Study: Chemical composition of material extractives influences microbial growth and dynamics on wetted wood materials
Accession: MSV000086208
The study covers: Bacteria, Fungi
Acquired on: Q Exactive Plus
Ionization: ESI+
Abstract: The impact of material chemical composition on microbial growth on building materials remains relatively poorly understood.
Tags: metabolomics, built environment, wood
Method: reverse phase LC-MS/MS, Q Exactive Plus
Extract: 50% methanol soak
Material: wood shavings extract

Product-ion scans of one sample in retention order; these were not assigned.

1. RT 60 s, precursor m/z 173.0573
110.0086 | 1000
128.0191 | 273
82.0137 | 107
84.9596 | 106
68.9822 | 46
114.9875 | 41
113.9635 | 40
132.0037 | 37
112.9666 | 36
66.0189 | 31

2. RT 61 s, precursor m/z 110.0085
70.0126 | 1000
56.9650 | 780
61.0075 | 723
79.0179 | 311
72.9371 | 275
71.9402 | 272
77.9986 | 207
87.0037 | 140
68.9820 | 117
90.9476 | 55
68.9933 | 47
82.0136 | 43
72.9405 | 35

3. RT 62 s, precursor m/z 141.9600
82.0136 | 1000
83.0142 | 236
84.0113 | 185
100.0241 | 111
113.9635 | 100
97.9685 | 66
56.9425 | 51
70.0124 | 38
61.0073 | 37
96.9718 | 37
72.9369 | 32
99.9348 | 31

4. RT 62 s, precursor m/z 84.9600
56.9651 | 1000
84.9597 | 968
82.0135 | 144
71.0290 | 93
71.9519 | 82
60.9951 | 62
50.0010 | 51
51.9316 | 48

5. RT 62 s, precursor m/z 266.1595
200.9728 | 1000
266.1594 | 949
201.9738 | 665
202.9703 | 552
218.9834 | 395
248.1126 | 378
219.9846 | 270
220.9811 | 242
182.9623 | 239
183.9633 | 210
184.9597 | 158
201.8980 | 148
174.9000 | 138
202.8948 | 130
84.9595 | 127
229.8925 | 120
230.1020 | 108
230.8895 | 94
173.9032 | 88
104.1068 | 53
98.0596 | 46
172.9786 | 41
182.0803 | 39
214.9883 | 37
116.0701 | 34
215.9894 | 33
219.9080 | 31
247.9037 | 30

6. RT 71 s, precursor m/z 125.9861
108.0442 | 1000
84.9596 | 304
81.0446 | 224
109.0477 | 48
70.0651 | 36

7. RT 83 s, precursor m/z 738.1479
275.9919 | 1000
294.0011 | 309
233.9811 | 276
276.9991 | 196
215.9719 | 127
197.9610 | 43
305.9992 | 41
257.9813 | 41
85.0280 | 37
209.9603 | 37
665.6177 | 36
607.8247 | 36
185.9607 | 31

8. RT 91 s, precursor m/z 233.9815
217.1067 | 1000
173.0806 | 467
155.0700 | 424
111.0439 | 157
216.0867 | 95
199.0962 | 51
72.9371 | 50
115.9553 | 49
83.0489 | 47
174.0760 | 45
188.0921 | 43
101.0597 | 34
69.0333 | 34

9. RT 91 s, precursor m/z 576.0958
275.9927 | 1000
294.0042 | 489
215.9718 | 346
233.9820 | 343
276.9999 | 259
185.9615 | 199
306.0025 | 108
209.9611 | 92
239.9725 | 92
197.9601 | 80
173.9613 | 79
198.9700 | 75
85.0284 | 71
353.7308 | 61
445.3254 | 60
473.0532 | 58
86.0480 | 53
304.3392 | 51
66.9496 | 48
155.1810 | 48
83.9312 | 47
59.9190 | 42

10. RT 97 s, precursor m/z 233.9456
217.1072 | 1000
173.0804 | 580
155.0700 | 345
115.9556 | 278
111.0437 | 256
133.9659 | 206
161.9606 | 147
90.9476 | 133
187.9404 | 128
72.9371 | 126
143.9504 | 118
89.9398 | 72
55.9345 | 66
116.9637 | 59
199.0965 | 49
189.0207 | 47
74.9527 | 44
83.0489 | 42
216.0874 | 42
101.0596 | 42
131.9511 | 33

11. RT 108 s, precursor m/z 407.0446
215.0157 | 1000
137.0595 | 158
211.0599 | 140
211.0957 | 78
167.0699 | 66
222.1118 | 66
181.0856 | 49
216.0197 | 34

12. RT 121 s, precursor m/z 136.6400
133.9933 | 1000
122.0359 | 743
131.0286 | 523
124.0416 | 406
128.1717 | 371
131.0398 | 264
120.1180 | 233
103.0140 | 216
94.0409 | 208
115.1579 | 204
113.9656 | 193
102.0048 | 188
118.8484 | 188
101.0108 | 168
105.0769 | 139
128.1615 | 125
100.0313 | 123

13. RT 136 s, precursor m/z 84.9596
56.9648 | 1000
67.0542 | 830
62.0127 | 425

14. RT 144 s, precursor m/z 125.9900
109.0282 | 1000
81.0334 | 442
107.9308 | 286
110.1423 | 241
106.8474 | 176
84.9595 | 154
81.0700 | 47
106.8552 | 45
78.9505 | 38
85.0283 | 37
95.0553 | 36
79.0541 | 34
109.1010 | 34
95.9632 | 32

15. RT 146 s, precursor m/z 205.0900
149.0232 | 1000
145.9294 | 254
128.9507 | 232
163.9402 | 208
105.9344 | 136
57.0701 | 112
116.9517 | 52
135.9448 | 49
96.9610 | 38
97.0279 | 33

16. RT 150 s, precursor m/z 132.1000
72.9370 | 1000
113.9635 | 731
115.9639 | 267
88.0041 | 147
71.0490 | 120
78.9988 | 105
115.1547 | 102
75.0258 | 94
87.0440 | 93
117.9594 | 90
73.0647 | 74
89.0022 | 60
79.9965 | 51
69.0334 | 50
106.1245 | 47
98.9611 | 46
81.9521 | 44
104.0310 | 43
126.0696 | 41
68.8812 | 41

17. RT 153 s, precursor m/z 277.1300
157.0493 | 1000
115.0387 | 288
155.1523 | 192
129.0182 | 185
158.9798 | 106
160.9413 | 80
155.1633 | 53
128.9855 | 47
142.8120 | 47
141.1632 | 44
162.9398 | 43
122.1567 | 43
156.0956 | 42
164.9885 | 41
131.8805 | 39
147.9148 | 39
176.9069 | 38
110.0310 | 38
167.0628 | 37
134.8728 | 36
174.9917 | 36
120.8595 | 35
158.0526 | 35
166.0132 | 35
111.0070 | 32
95.8694 | 30

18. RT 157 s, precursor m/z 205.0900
149.0233 | 1000
145.9297 | 604
163.9398 | 477
128.9505 | 438
105.9346 | 173
135.9454 | 96
57.0699 | 76
188.0702 | 72
117.9345 | 65
73.9447 | 53
113.0230 | 48
145.9540 | 47
96.9608 | 46
72.9370 | 39
116.9514 | 36
55.9345 | 35
87.0439 | 34
150.0259 | 31

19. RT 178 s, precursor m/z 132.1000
72.9369 | 1000
113.9634 | 671
115.9639 | 342
88.0041 | 150
117.9594 | 120
78.9987 | 100
73.0646 | 90
103.0072 | 70
115.1556 | 65
87.0439 | 61
89.0020 | 61
69.0334 | 53
79.9963 | 53
102.0005 | 50
71.0490 | 49
75.0259 | 49
105.0704 | 48
97.0281 | 48
104.0287 | 47
120.1075 | 47
98.1145 | 46
99.0636 | 42
68.8806 | 40

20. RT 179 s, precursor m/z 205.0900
149.0232 | 1000
145.9294 | 728
163.9400 | 537
128.9505 | 477
151.0390 | 330
105.9346 | 182
135.9451 | 143
73.9444 | 116
96.9608 | 112
57.0699 | 95
141.9584 | 87
117.9343 | 84
55.9344 | 55
70.9576 | 54
145.9539 | 48
116.9515 | 43
97.0281 | 41
186.9558 | 40
98.9753 | 39
113.9633 | 37

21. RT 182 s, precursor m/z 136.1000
73.0647 | 1000
89.0595 | 216
72.9371 | 164
74.0680 | 112
90.9475 | 104
56.9424 | 81
74.9526 | 44
118.9425 | 43
122.0361 | 41
118.0314 | 38
91.0540 | 38
133.9936 | 34
74.9200 | 34

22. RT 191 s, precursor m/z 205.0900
149.0232 | 1000
145.9295 | 731
163.9400 | 721
128.9506 | 502
105.9347 | 234
135.9451 | 183
55.9346 | 126
117.9344 | 119
73.9448 | 117
96.9610 | 117
186.9567 | 98
150.0264 | 86
70.9578 | 86
57.0700 | 81
151.0388 | 40
118.9427 | 39
141.9584 | 38
169.0858 | 37
87.0437 | 33
145.9537 | 32
145.0643 | 32
72.9369 | 32
146.9312 | 31
89.9398 | 31

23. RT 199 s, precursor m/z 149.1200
73.0647 | 1000
59.0493 | 637
121.0282 | 194
130.9661 | 190
132.0033 | 169
89.9398 | 106
104.0086 | 55
122.0189 | 50
74.0680 | 50
84.9595 | 47
105.0334 | 41
112.9554 | 37
71.9291 | 30

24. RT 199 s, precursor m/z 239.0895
105.0335 | 1000
163.0750 | 751
239.0897 | 435
59.0492 | 388
177.0538 | 230
187.0438 | 144
147.0439 | 128
110.9752 | 97
103.0751 | 86
153.0544 | 76
149.0598 | 73
211.1600 | 67
193.0854 | 63
141.8231 | 56

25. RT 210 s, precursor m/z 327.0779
98.9839 | 1000
327.0788 | 296
126.9455 | 96
129.0577 | 89
161.0791 | 86
86.9342 | 69

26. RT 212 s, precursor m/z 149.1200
73.0647 | 1000
59.0493 | 379
130.9661 | 266
121.0282 | 255
132.0032 | 205
89.9397 | 153
104.0088 | 94
105.0332 | 88
122.0188 | 70
112.9558 | 54
84.9594 | 54
74.0678 | 40
131.0492 | 38
93.0332 | 34
71.9293 | 32

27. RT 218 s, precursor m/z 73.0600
71.0607 | 1000
70.4825 | 957
68.7901 | 738
68.2393 | 683
66.1015 | 660
69.9116 | 633
69.3475 | 605
67.1577 | 594
64.5633 | 565
67.6953 | 559
66.6263 | 534
63.0782 | 487
65.0701 | 477
55.0544 | 451
64.0625 | 406
58.9178 | 387

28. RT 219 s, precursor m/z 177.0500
149.0230 | 1000
128.9505 | 552
117.9348 | 134
126.1531 | 125
96.9609 | 125
135.9452 | 101
131.8439 | 96
138.9650 | 95
70.9577 | 91
143.8569 | 76
158.9614 | 71
55.9345 | 69
113.9635 | 43
89.9396 | 43
150.0266 | 39
107.9502 | 38
122.9904 | 35
141.0907 | 34
129.8896 | 33
127.0583 | 32
143.8689 | 32
135.8340 | 32
162.2088 | 32

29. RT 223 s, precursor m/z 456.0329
181.0490 | 1000
293.9813 | 321
182.0529 | 118
269.9819 | 110
410.9097 | 109
419.1227 | 108
311.9937 | 107
436.3085 | 102
192.0222 | 97
345.4026 | 97
402.6983 | 94
222.8723 | 74
117.9529 | 63
95.0583 | 60
57.0177 | 37

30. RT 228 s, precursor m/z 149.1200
73.0647 | 1000
59.0493 | 470
130.9663 | 428
121.0281 | 413
132.0034 | 397
89.9398 | 333
104.0085 | 149
105.0334 | 125
122.0191 | 114
84.9594 | 100
112.9557 | 88
113.9402 | 68
113.9634 | 66
93.0333 | 40
107.9503 | 36
105.9626 | 36
65.0385 | 36
74.0680 | 32
122.0600 | 31

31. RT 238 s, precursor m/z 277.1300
157.0492 | 1000
115.0387 | 279
129.0180 | 209
213.9220 | 101
195.9103 | 50
111.0076 | 31

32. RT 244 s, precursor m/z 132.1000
72.9370 | 1000
113.9635 | 768
115.9639 | 196
88.0039 | 159
75.0259 | 93
73.0646 | 77
117.9593 | 76
90.9475 | 66
105.0697 | 57
69.0333 | 48
89.0018 | 45
87.0438 | 40
78.9988 | 33

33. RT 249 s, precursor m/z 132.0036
72.9370 | 1000
113.9636 | 766
115.9639 | 206
75.0260 | 163
88.0043 | 140
73.0646 | 139
117.9595 | 100
87.0438 | 95
78.9988 | 90
90.9475 | 71
105.0696 | 45
89.0018 | 39
69.0334 | 33
57.9349 | 30

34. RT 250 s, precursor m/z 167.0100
84.9595 | 1000
105.9627 | 124
111.0205 | 83
73.0644 | 72
149.0225 | 70
142.9665 | 66
125.9861 | 61
124.9560 | 53
126.9716 | 46
125.9640 | 46
149.0449 | 44

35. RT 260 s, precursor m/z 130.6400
103.0541 | 1000
75.0261 | 90
115.9642 | 87
73.0646 | 63
78.9988 | 53
88.0040 | 52

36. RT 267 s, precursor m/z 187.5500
155.0334 | 1000
127.0387 | 271
116.9514 | 187
163.9397 | 186
145.9294 | 173
128.9505 | 163
153.1702 | 156
156.9296 | 146
158.8544 | 125
141.0538 | 121
105.9346 | 114
101.9642 | 105
153.1837 | 85
117.9591 | 67
55.9344 | 60
160.8149 | 59
119.9750 | 57
73.9448 | 52
162.8136 | 50
156.0368 | 50
164.8491 | 49
145.9540 | 48
100.9563 | 47
141.0631 | 45
173.0837 | 43
135.9454 | 42
158.8428 | 42
126.0951 | 41

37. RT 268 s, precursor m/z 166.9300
84.9595 | 1000
105.9626 | 88
149.0234 | 74
73.0647 | 64
81.9985 | 55
111.0201 | 54
142.9668 | 53
124.9563 | 51
149.0450 | 48
121.0280 | 43
149.0597 | 39
125.9863 | 37
162.9585 | 35
79.8740 | 32
88.0836 | 31
137.0228 | 31
164.9979 | 30

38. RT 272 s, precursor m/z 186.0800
153.0542 | 1000
125.0594 | 264
154.0603 | 248
155.0335 | 119
186.0838 | 115
170.0571 | 60
127.0387 | 41
126.0626 | 34
155.0670 | 33

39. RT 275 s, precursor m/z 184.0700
153.0541 | 1000
125.0593 | 227
154.0619 | 204
154.9075 | 156
156.8036 | 122
170.0569 | 64
145.9533 | 58
169.0488 | 41
177.9583 | 40
140.9472 | 39
168.9011 | 35
153.9730 | 35
155.8527 | 32
166.9715 | 32
169.9639 | 31
155.9333 | 31

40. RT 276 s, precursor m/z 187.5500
155.0335 | 1000
153.1772 | 295
127.0387 | 240
156.9235 | 141
155.0594 | 81
156.0377 | 73
160.8114 | 67
146.0685 | 61
158.8548 | 61
145.9301 | 58
128.9501 | 54
128.8914 | 43
111.0863 | 42
80.9500 | 40
100.0459 | 38
109.9557 | 35

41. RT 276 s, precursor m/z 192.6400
59.0492 | 1000
107.9592 | 169
133.0647 | 142
141.8378 | 88
59.9415 | 83
103.9581 | 71
57.8913 | 57

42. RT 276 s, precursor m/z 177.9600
149.0230 | 1000
128.9505 | 414
150.0263 | 197
117.9349 | 127
113.9634 | 98
96.9608 | 95
70.9578 | 86
135.9452 | 84
55.9345 | 62
89.9397 | 61
118.0316 | 59
107.9503 | 54
141.9588 | 47
75.0260 | 47

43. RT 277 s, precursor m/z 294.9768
157.0495 | 1000
225.9551 | 310
115.0388 | 262
129.0182 | 203
209.9854 | 169
158.0530 | 154
137.0230 | 146
186.9694 | 120
200.9501 | 56
84.9596 | 55
243.9666 | 55
196.9658 | 41
198.9556 | 38
139.0029 | 36
133.0491 | 35
265.9640 | 34
136.0157 | 31

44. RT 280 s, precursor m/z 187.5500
155.0336 | 1000
127.0388 | 316
141.0544 | 192
156.0371 | 121
116.9517 | 89
155.0591 | 87
145.9296 | 81
163.9404 | 72
105.9346 | 62
101.9643 | 49
128.9506 | 47
117.9591 | 45
169.0493 | 43
55.9343 | 42

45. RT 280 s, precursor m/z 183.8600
153.0544 | 1000
125.0595 | 230
154.0623 | 210
169.0493 | 188
113.9635 | 162
95.0491 | 83
141.9585 | 67
123.0438 | 65
170.0571 | 62
97.9688 | 49
155.0699 | 46
114.9562 | 36

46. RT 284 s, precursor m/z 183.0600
113.9634 | 1000
141.9583 | 473
95.0489 | 442
123.0437 | 340
169.0491 | 297
97.9687 | 265
115.1540 | 229
155.0699 | 224
72.9369 | 194
140.0469 | 139
95.9559 | 125
166.9332 | 75
98.9839 | 72
105.0684 | 59
171.2057 | 56
96.8734 | 55
77.0385 | 48
164.8626 | 47
97.0328 | 46
98.9177 | 46
120.1087 | 42
106.1255 | 41
100.0296 | 40
118.8423 | 40
127.9788 | 38
101.0058 | 35

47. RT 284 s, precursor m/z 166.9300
84.9595 | 1000
162.9491 | 455
160.9522 | 429
121.0283 | 392
164.9857 | 378
149.0594 | 289
158.9885 | 272
165.0011 | 250
162.0370 | 175
105.9627 | 122
146.1859 | 118
142.8172 | 117
137.9685 | 115
164.0565 | 113
155.1595 | 111
160.0546 | 109
162.9638 | 101
157.0622 | 96
73.0645 | 93
131.8821 | 92
134.8783 | 82

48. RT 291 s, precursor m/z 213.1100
167.0700 | 1000
163.0748 | 371
107.0489 | 325
195.1016 | 238
135.0800 | 213
168.0736 | 61
95.0490 | 60
153.0544 | 54
167.0328 | 51
125.0593 | 44

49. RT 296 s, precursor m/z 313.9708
91.0541 | 1000
149.0231 | 502
92.0573 | 104
210.9684 | 70
226.9638 | 64
196.9897 | 50
150.0265 | 49
224.9843 | 44

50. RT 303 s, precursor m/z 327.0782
226.9633 | 1000
98.9839 | 702
327.0767 | 337
244.9746 | 292
241.9876 | 70
153.0703 | 57
277.0251 | 40
306.9342 | 38

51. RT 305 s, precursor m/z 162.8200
131.0489 | 1000
103.0541 | 274
84.9595 | 118
105.0334 | 93
89.0596 | 41
121.0646 | 39
145.0641 | 33
